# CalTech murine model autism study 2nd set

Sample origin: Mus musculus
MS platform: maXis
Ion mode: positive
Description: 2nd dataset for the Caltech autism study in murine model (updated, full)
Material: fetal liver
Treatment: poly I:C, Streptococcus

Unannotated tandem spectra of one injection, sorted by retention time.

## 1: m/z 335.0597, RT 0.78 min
peaks <- data.frame(mass_to_charge = c(112.051, 152.059, 154.042, 97.026, 162.068, 113.060, 325.670, 114.083, 150.068, 251.045, 149.015, 279.081, 329.033, 164.989, 333.114, 136.062, 178.058, 237.085, 171.943, 333.301, 146.085, 145.045, 194.030),
  i = c(100, 59, 17, 9, 9, 7, 7, 6, 6, 6, 6, 6, 5, 5, 5, 5, 5, 5, 5, 5, 4, 4, 4))

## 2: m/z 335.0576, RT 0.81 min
peaks <- data.frame(mass_to_charge = c(152.056, 112.051, 153.057, 306.760, 168.008, 106.024, 254.006, 317.214, 127.082, 184.964, 189.020, 213.014, 136.039, 153.034, 166.077, 227.087, 226.071, 317.129, 81.030, 130.035, 320.147, 134.001, 136.062, 312.801, 167.082, 178.061, 315.151, 154.200, 133.056),
  i = c(100, 62, 18, 10, 9, 8, 8, 7, 7, 7, 7, 7, 7, 6, 6, 6, 6, 6, 6, 6, 6, 5, 5, 5, 5, 5, 5, 4, 4))

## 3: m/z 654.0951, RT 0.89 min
peaks <- data.frame(mass_to_charge = c(136.061, 654.100, 152.058, 307.039, 652.086, 310.125, 137.067, 634.229, 153.058, 652.236, 373.048, 97.028, 337.104, 292.117, 311.143, 409.136, 331.063, 509.002, 92.012, 152.026, 213.024, 403.050, 290.037, 447.081, 464.058, 484.873, 556.121, 557.123, 584.504, 314.863, 421.091, 636.250, 119.036, 120.081, 454.178, 178.069),
  i = c(100, 80, 42, 15, 13, 13, 11, 11, 9, 9, 9, 8, 8, 8, 8, 8, 7, 6, 6, 6, 6, 5, 4, 4, 4, 4, 4, 4, 4, 4, 4, 4, 4, 4, 4, 4))

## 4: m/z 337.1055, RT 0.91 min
peaks <- data.frame(mass_to_charge = c(337.105, 112.058, 287.120, 176.990, 143.039, 136.062, 216.089, 294.989, 84.960, 160.093, 160.065, 319.280, 131.003, 320.994, 185.092, 280.876, 335.129, 305.243),
  i = c(100, 13, 11, 9, 9, 8, 8, 8, 7, 7, 7, 6, 6, 5, 5, 4, 4, 4))

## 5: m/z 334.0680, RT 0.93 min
peaks <- data.frame(mass_to_charge = c(136.061, 112.050, 149.066, 119.035, 262.127, 155.082, 84.045, 146.995, 137.059, 248.011, 251.191, 152.984, 230.132, 307.050, 332.094, 173.127, 195.007, 251.040, 156.999, 97.028, 258.974, 288.085, 267.883, 315.035, 267.127),
  i = c(100, 51, 25, 16, 12, 12, 12, 12, 11, 10, 10, 10, 10, 10, 10, 9, 9, 9, 9, 8, 7, 7, 7, 7, 5))

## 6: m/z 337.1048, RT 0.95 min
peaks <- data.frame(mass_to_charge = c(337.108, 112.052, 235.112, 147.076, 84.046, 312.349, 316.088, 329.917, 221.037, 123.080, 165.003, 244.957, 321.057, 133.162, 145.052, 291.053, 261.974, 274.696, 280.979, 259.070),
  i = c(100, 17, 10, 9, 8, 8, 7, 7, 6, 6, 6, 6, 6, 6, 6, 5, 4, 4, 4, 4))

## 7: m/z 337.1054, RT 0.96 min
peaks <- data.frame(mass_to_charge = c(337.106, 97.099, 250.081, 335.069, 335.149, 259.095, 207.001, 248.079, 136.034, 87.875, 135.025, 133.058, 223.044, 268.890, 230.088),
  i = c(100, 13, 12, 12, 11, 10, 10, 10, 9, 8, 7, 6, 6, 6, 5))

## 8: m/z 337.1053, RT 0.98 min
peaks <- data.frame(mass_to_charge = c(337.110, 187.059, 294.154, 235.992, 137.068, 319.101, 302.055, 203.055, 106.050, 216.888, 193.043, 206.974, 183.018, 209.989, 203.146, 213.081, 335.125),
  i = c(100, 11, 9, 8, 7, 7, 7, 6, 6, 6, 5, 5, 5, 5, 4, 4, 3))

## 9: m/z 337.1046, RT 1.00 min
peaks <- data.frame(mass_to_charge = c(337.104, 97.028, 209.001, 152.055, 99.041, 100.042, 185.091, 330.161, 241.070, 268.892, 285.048, 135.029, 143.052, 333.136, 190.940, 308.037, 314.980, 320.794, 112.998, 247.087, 248.958, 292.991),
  i = c(100, 13, 9, 8, 7, 7, 7, 7, 6, 5, 5, 5, 5, 5, 5, 5, 5, 5, 4, 4, 4, 4))

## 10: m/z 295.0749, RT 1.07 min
peaks <- data.frame(mass_to_charge = c(152.057, 97.028, 112.052, 261.043, 112.032, 151.115, 286.079, 135.035, 139.062, 293.297, 272.975, 189.037, 208.168, 135.021, 120.078, 130.045, 181.048, 200.090, 277.131, 220.988, 243.044, 257.149, 131.051),
  i = c(100, 42, 34, 19, 12, 12, 12, 12, 11, 11, 10, 10, 10, 9, 8, 7, 7, 7, 7, 7, 7, 6, 5))

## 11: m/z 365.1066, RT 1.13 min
peaks <- data.frame(mass_to_charge = c(365.107, 270.985, 303.989, 340.951, 335.955, 338.958, 145.017, 309.105, 203.054, 172.959, 173.161, 215.874, 136.930, 206.047, 274.108, 292.017, 324.063, 204.969, 279.003, 184.990, 235.012, 210.995, 147.075, 285.007, 298.967, 276.981),
  i = c(100, 18, 17, 14, 13, 13, 13, 13, 12, 11, 11, 11, 10, 10, 10, 10, 10, 10, 10, 9, 9, 8, 8, 7, 7, 6))

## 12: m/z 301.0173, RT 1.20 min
peaks <- data.frame(mass_to_charge = c(221.062, 186.090, 231.096, 299.157, 185.084, 129.146, 272.094, 228.057, 298.989, 182.055, 276.067, 123.041, 271.044, 219.021, 165.994, 216.978, 247.110, 285.016, 168.056, 277.081, 192.985, 223.058, 97.027, 246.105, 230.047, 200.962, 273.041, 224.064, 136.055, 184.091),
  i = c(100, 32, 20, 18, 18, 16, 13, 13, 13, 12, 12, 12, 11, 10, 10, 9, 9, 9, 9, 9, 9, 8, 8, 8, 7, 7, 7, 6, 5, 5))

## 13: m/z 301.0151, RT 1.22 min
peaks <- data.frame(mass_to_charge = c(221.061, 223.058, 204.036, 301.015, 186.093, 222.063, 299.161, 136.053, 175.040, 299.076, 163.011, 275.987, 186.061, 267.012, 154.044, 276.072, 247.106, 232.101, 216.898, 109.099, 296.886, 185.078, 169.067, 277.078, 159.028, 177.065, 262.969),
  i = c(100, 38, 26, 26, 19, 18, 17, 15, 15, 15, 14, 11, 11, 11, 10, 10, 10, 9, 9, 9, 9, 8, 7, 7, 6, 5, 5))

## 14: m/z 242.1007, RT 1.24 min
peaks <- data.frame(mass_to_charge = c(242.102, 171.056, 209.049, 99.043, 224.039, 75.988, 212.971, 209.136),
  i = c(100, 6, 6, 5, 4, 4, 4, 2))

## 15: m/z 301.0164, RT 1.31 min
peaks <- data.frame(mass_to_charge = c(221.059, 186.091, 301.019, 222.067, 223.057, 175.045, 191.048, 255.026, 90.067, 187.092, 257.975, 169.066, 177.067, 206.027, 286.958, 185.074, 253.067, 220.049, 276.984, 279.009, 257.946),
  i = c(100, 23, 19, 18, 14, 14, 14, 12, 12, 12, 9, 8, 8, 8, 7, 6, 6, 5, 5, 5, 4))

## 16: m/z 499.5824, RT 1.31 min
peaks <- data.frame(mass_to_charge = c(112.049, 152.058, 136.059, 499.584, 95.027, 444.092, 445.090, 98.028, 479.699, 190.000, 306.047, 491.080, 178.960, 153.009, 307.055, 348.070, 356.229, 153.058, 261.010, 292.956, 386.013, 416.069, 455.463, 445.477, 106.002, 437.689, 435.480, 482.141, 344.024, 354.415, 357.275, 404.036, 324.705),
  i = c(100, 92, 53, 25, 17, 17, 15, 15, 14, 13, 12, 12, 11, 10, 10, 10, 10, 9, 9, 9, 9, 9, 9, 9, 9, 9, 8, 8, 8, 8, 6, 6, 5))

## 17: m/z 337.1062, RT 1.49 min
peaks <- data.frame(mass_to_charge = c(337.105, 284.981, 165.999, 146.063, 242.077, 286.980, 113.038, 303.049, 280.069, 127.085, 278.032, 208.990, 268.954, 335.090, 238.039, 132.063, 198.886, 243.031, 174.125, 261.042, 234.078, 332.403),
  i = c(100, 13, 13, 12, 12, 11, 11, 10, 10, 9, 9, 8, 8, 8, 8, 7, 7, 7, 7, 7, 6, 5))

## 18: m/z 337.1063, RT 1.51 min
peaks <- data.frame(mass_to_charge = c(337.104, 152.060, 205.104, 195.005, 172.950, 286.989, 204.995, 335.146, 127.089, 150.021, 265.029, 291.920, 216.865, 95.024, 265.980, 114.135, 282.139, 245.063),
  i = c(100, 33, 13, 12, 11, 11, 11, 11, 10, 10, 9, 8, 8, 8, 7, 6, 6, 5))

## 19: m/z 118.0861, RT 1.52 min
peaks <- data.frame(mass_to_charge = c(118.085, 90.902),
  i = c(100, 5))

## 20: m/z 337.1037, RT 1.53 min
peaks <- data.frame(mass_to_charge = c(337.103, 121.072, 188.065, 239.033, 109.024, 136.031, 190.983, 251.074, 152.060, 231.051, 84.042, 277.069, 318.920, 155.080, 89.058, 209.046, 265.096, 279.002, 279.064, 116.054, 250.044, 314.897, 312.287, 331.213, 221.036, 285.972, 220.009),
  i = c(100, 14, 14, 12, 11, 11, 11, 11, 10, 9, 8, 8, 8, 8, 7, 7, 7, 7, 7, 6, 6, 6, 6, 6, 5, 5, 4))

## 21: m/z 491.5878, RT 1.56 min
peaks <- data.frame(mass_to_charge = c(112.051, 136.061, 162.064, 152.052, 471.207, 411.478, 300.147, 348.069, 474.106, 337.052, 346.964, 406.965, 216.118, 245.991, 354.954, 375.074, 436.059, 119.036, 114.055, 420.098, 356.953, 420.442, 102.057, 372.953, 132.037, 326.062, 364.923, 266.925, 384.687, 473.990, 330.051, 442.329, 300.975, 314.095, 363.857, 246.915),
  i = c(100, 66, 16, 15, 14, 13, 12, 11, 10, 9, 9, 9, 8, 8, 8, 8, 8, 8, 7, 7, 7, 7, 7, 7, 6, 6, 6, 6, 6, 6, 5, 5, 5, 5, 5, 5))

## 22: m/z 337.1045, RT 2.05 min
peaks <- data.frame(mass_to_charge = c(337.107, 201.992, 136.064, 335.153, 88.037, 112.050, 199.043, 287.861, 335.178, 176.953, 266.896, 134.059, 246.098, 181.994, 320.112, 192.025, 258.959, 144.000, 228.121, 335.093, 232.966, 128.015),
  i = c(100, 12, 11, 11, 10, 9, 9, 9, 9, 8, 8, 8, 8, 8, 8, 7, 7, 7, 6, 6, 6, 5))

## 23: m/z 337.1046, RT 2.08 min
peaks <- data.frame(mass_to_charge = c(337.106, 253.974, 326.244, 335.129, 300.021, 320.080, 221.014, 260.051, 319.286, 135.042, 294.092, 335.185, 137.045, 187.026, 177.013, 288.920, 320.178, 197.800, 136.066, 245.169, 200.847, 247.045),
  i = c(100, 15, 15, 15, 14, 12, 12, 12, 12, 12, 11, 11, 10, 10, 9, 9, 9, 9, 8, 8, 6, 5))

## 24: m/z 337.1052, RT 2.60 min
peaks <- data.frame(mass_to_charge = c(337.109, 245.049, 285.044, 97.026, 149.018, 289.113, 273.112, 142.816, 247.049, 263.120),
  i = c(100, 10, 10, 10, 9, 9, 8, 5, 5, 4))

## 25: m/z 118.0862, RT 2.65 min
peaks <- data.frame(mass_to_charge = c(118.087, 99.045),
  i = c(100, 5))

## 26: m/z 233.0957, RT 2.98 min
peaks <- data.frame(mass_to_charge = c(233.098, 130.070, 216.070, 112.037, 191.900, 180.980, 212.117, 111.992, 115.001, 218.996, 176.991, 111.967, 208.979, 113.044, 208.939, 198.112, 209.975, 181.950, 159.118, 215.090),
  i = c(100, 26, 13, 10, 8, 8, 8, 7, 7, 7, 6, 6, 6, 5, 5, 4, 4, 4, 3, 3))

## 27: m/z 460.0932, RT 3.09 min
peaks <- data.frame(mass_to_charge = c(136.061, 152.055, 313.138, 112.052, 180.087, 351.785, 119.035, 97.030, 438.208, 118.918, 348.079, 416.029, 195.105, 430.144, 150.080, 153.046, 458.252, 447.215, 317.069, 154.943, 178.070, 202.065, 452.137, 86.099, 332.179, 110.043, 167.069, 199.103, 316.945, 442.260, 259.098, 135.036, 216.886, 439.916, 154.044, 445.100),
  i = c(100, 90, 35, 25, 24, 14, 13, 11, 11, 11, 11, 11, 10, 10, 10, 10, 9, 9, 8, 8, 8, 8, 8, 8, 8, 7, 7, 7, 7, 7, 7, 7, 7, 7, 6, 6))

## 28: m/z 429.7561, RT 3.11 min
peaks <- data.frame(mass_to_charge = c(152.057, 136.061, 330.064, 348.072, 153.062, 312.183, 135.030, 189.021, 427.213, 186.086, 148.070, 301.829, 427.733, 229.117, 298.106, 385.000, 289.019, 315.168, 226.112, 286.126, 353.206, 129.104, 153.044, 361.402, 365.711, 371.718, 407.676, 317.046, 308.222, 219.018, 85.051, 264.138, 330.934, 386.995),
  i = c(100, 81, 23, 20, 19, 17, 17, 15, 14, 14, 13, 13, 13, 13, 12, 12, 12, 12, 12, 11, 11, 10, 10, 10, 10, 10, 10, 10, 9, 9, 8, 8, 8, 8))

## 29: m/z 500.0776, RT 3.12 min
peaks <- data.frame(mass_to_charge = c(152.057, 136.063, 500.073, 498.068, 348.074, 177.032, 97.025, 153.058, 98.031, 268.131, 224.133, 238.072, 489.104, 329.099, 444.093, 447.783, 457.138, 490.054, 201.131, 154.081, 245.072, 455.266, 142.090, 349.074, 388.106, 463.174, 468.807, 215.016, 230.148, 438.174, 440.198, 497.596, 150.970, 261.136, 416.082, 497.078),
  i = c(100, 96, 21, 13, 13, 13, 11, 11, 10, 10, 8, 8, 8, 8, 8, 8, 8, 8, 7, 7, 7, 7, 7, 7, 7, 7, 7, 7, 7, 7, 7, 7, 6, 6, 6, 6))

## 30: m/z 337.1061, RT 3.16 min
peaks <- data.frame(mass_to_charge = c(337.106, 84.079, 136.063, 325.921, 76.039, 236.989, 326.148, 224.818, 280.133, 83.048, 134.048, 291.111, 154.054, 161.053, 282.107, 300.166, 226.113, 147.089, 291.074, 127.044, 267.842, 315.987, 164.033, 192.057, 152.076, 306.141, 246.928, 173.093, 227.066),
  i = c(100, 14, 13, 12, 10, 10, 8, 8, 8, 7, 7, 7, 7, 7, 7, 7, 6, 6, 6, 6, 6, 6, 5, 5, 5, 5, 5, 5, 4))

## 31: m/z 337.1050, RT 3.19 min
peaks <- data.frame(mass_to_charge = c(337.103, 144.105, 149.074, 289.224, 290.680, 335.206, 93.958, 84.078, 136.972, 218.007, 240.147, 313.150, 114.021, 237.100, 180.110, 320.039, 321.168, 216.103, 221.026, 294.191, 86.096, 162.101, 220.122, 174.027, 241.086, 145.052, 218.129, 251.115, 315.845, 335.035, 206.114, 209.141, 211.067, 271.083, 140.016, 245.079),
  i = c(100, 20, 16, 15, 13, 13, 12, 12, 12, 11, 11, 11, 11, 11, 10, 10, 10, 9, 9, 9, 9, 9, 9, 8, 8, 8, 8, 8, 8, 8, 8, 8, 8, 8, 7, 7))

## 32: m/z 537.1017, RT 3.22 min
peaks <- data.frame(mass_to_charge = c(136.062, 507.996, 535.267, 307.131, 537.109, 254.000, 137.079, 168.062, 293.102, 428.031, 192.049, 246.086, 407.173, 410.184, 152.059, 99.042, 513.727, 532.167, 237.064, 311.069, 531.310, 368.689, 309.688, 435.110, 530.100, 531.013, 144.064, 474.529, 533.745, 172.931, 297.105, 432.925, 465.962, 489.004, 499.594, 351.175),
  i = c(100, 25, 18, 13, 12, 12, 12, 11, 11, 10, 10, 10, 10, 10, 10, 9, 9, 9, 9, 9, 9, 9, 9, 9, 9, 9, 8, 8, 8, 8, 8, 8, 8, 8, 8, 7))

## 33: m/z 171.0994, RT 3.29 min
peaks <- data.frame(mass_to_charge = c(171.100, 150.017, 132.004, 112.029, 149.943, 99.986, 111.081, 85.064, 84.957, 166.968, 148.015, 129.978, 118.026, 162.001, 128.947),
  i = c(100, 17, 13, 10, 10, 9, 9, 8, 8, 8, 8, 7, 7, 6, 4))

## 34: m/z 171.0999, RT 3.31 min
peaks <- data.frame(mass_to_charge = c(171.099, 84.960, 98.061, 132.004, 116.988, 165.007, 93.069, 162.990, 151.959, 139.039, 113.939, 125.984, 150.020, 162.037, 99.046, 153.043, 137.017, 130.003, 135.030),
  i = c(100, 12, 8, 8, 7, 7, 7, 7, 6, 6, 6, 5, 5, 5, 5, 4, 4, 4, 4))

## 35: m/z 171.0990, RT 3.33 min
peaks <- data.frame(mass_to_charge = c(171.099, 102.967, 125.107, 120.027, 88.955, 156.992, 128.982, 129.935),
  i = c(100, 11, 10, 10, 8, 8, 7, 6))

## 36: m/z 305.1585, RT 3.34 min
peaks <- data.frame(mass_to_charge = c(305.159, 254.058, 234.103, 173.128, 136.063, 197.104, 147.064, 289.050, 130.045, 86.095, 144.014, 231.075, 275.161, 110.055, 241.914, 249.144, 251.058, 286.118, 257.056, 156.103, 282.057, 239.092, 262.051, 170.030, 208.104, 286.897, 298.068, 263.141, 268.899, 281.993),
  i = c(100, 13, 13, 12, 12, 12, 10, 10, 10, 10, 10, 10, 10, 9, 8, 8, 8, 8, 8, 7, 7, 6, 6, 5, 5, 5, 5, 4, 4, 4))

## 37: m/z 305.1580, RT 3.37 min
peaks <- data.frame(mass_to_charge = c(305.159, 242.205, 144.080, 286.932, 76.040, 215.031, 299.166, 102.053, 146.028, 161.132, 251.820, 287.060, 135.080, 138.062, 166.063, 130.087, 173.082, 254.167, 175.129, 113.071, 173.120, 210.897, 140.105, 191.074, 257.229, 156.098, 202.089, 288.071, 292.116, 109.100, 196.115, 130.046, 293.189),
  i = c(100, 7, 7, 7, 6, 6, 6, 5, 5, 5, 5, 5, 5, 5, 5, 5, 4, 4, 4, 4, 4, 4, 3, 3, 3, 3, 3, 3, 3, 3, 3, 3, 2))

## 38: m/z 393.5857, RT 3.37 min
peaks <- data.frame(mass_to_charge = c(136.061, 348.072, 341.125, 86.095, 178.070, 120.079, 129.100, 198.101, 148.062, 358.405, 239.020, 331.054, 311.187, 196.056, 243.092, 197.098, 232.157, 261.138, 305.702, 90.057, 102.058, 172.085, 296.945, 102.042, 282.169, 330.073, 169.096, 315.116, 147.069, 149.027, 186.988, 342.129, 391.045, 311.143, 372.192, 382.218),
  i = c(100, 52, 18, 12, 9, 8, 7, 7, 6, 5, 5, 5, 5, 5, 5, 5, 5, 5, 5, 5, 5, 5, 5, 4, 4, 4, 4, 4, 4, 4, 4, 4, 4, 4, 4, 4))

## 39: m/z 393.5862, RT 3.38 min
peaks <- data.frame(mass_to_charge = c(136.062, 348.073, 243.088, 349.077, 216.076, 172.087, 178.076, 224.119, 341.122, 281.101, 137.063, 119.034, 159.093, 157.077, 232.081, 214.095, 331.198, 359.135, 216.766, 347.987, 238.131, 84.064, 349.157, 381.844, 388.894, 186.084, 138.094, 232.154, 315.013, 321.207, 116.073, 204.080, 315.177, 117.050, 136.122, 265.153),
  i = c(100, 80, 13, 8, 7, 7, 6, 5, 5, 5, 4, 4, 4, 4, 4, 4, 4, 4, 4, 4, 3, 3, 3, 3, 3, 3, 3, 3, 3, 3, 3, 3, 3, 3, 3, 3))

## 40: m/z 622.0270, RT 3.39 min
peaks <- data.frame(mass_to_charge = c(622.028, 540.005, 393.967, 455.987, 351.962, 620.277, 619.603, 558.038, 168.001, 475.988, 243.938, 395.962, 556.267, 559.274, 185.950, 207.114, 413.970, 129.105, 155.078, 244.920, 159.076, 485.686, 522.876, 603.676, 610.634, 169.136, 333.951, 223.118, 499.170, 188.068, 192.992, 526.472, 583.347, 164.964, 449.549, 505.252),
  i = c(100, 11, 7, 4, 4, 4, 3, 3, 3, 3, 3, 2, 2, 2, 2, 2, 2, 2, 2, 2, 2, 2, 2, 2, 2, 2, 2, 2, 2, 2, 2, 2, 2, 2, 2, 2))
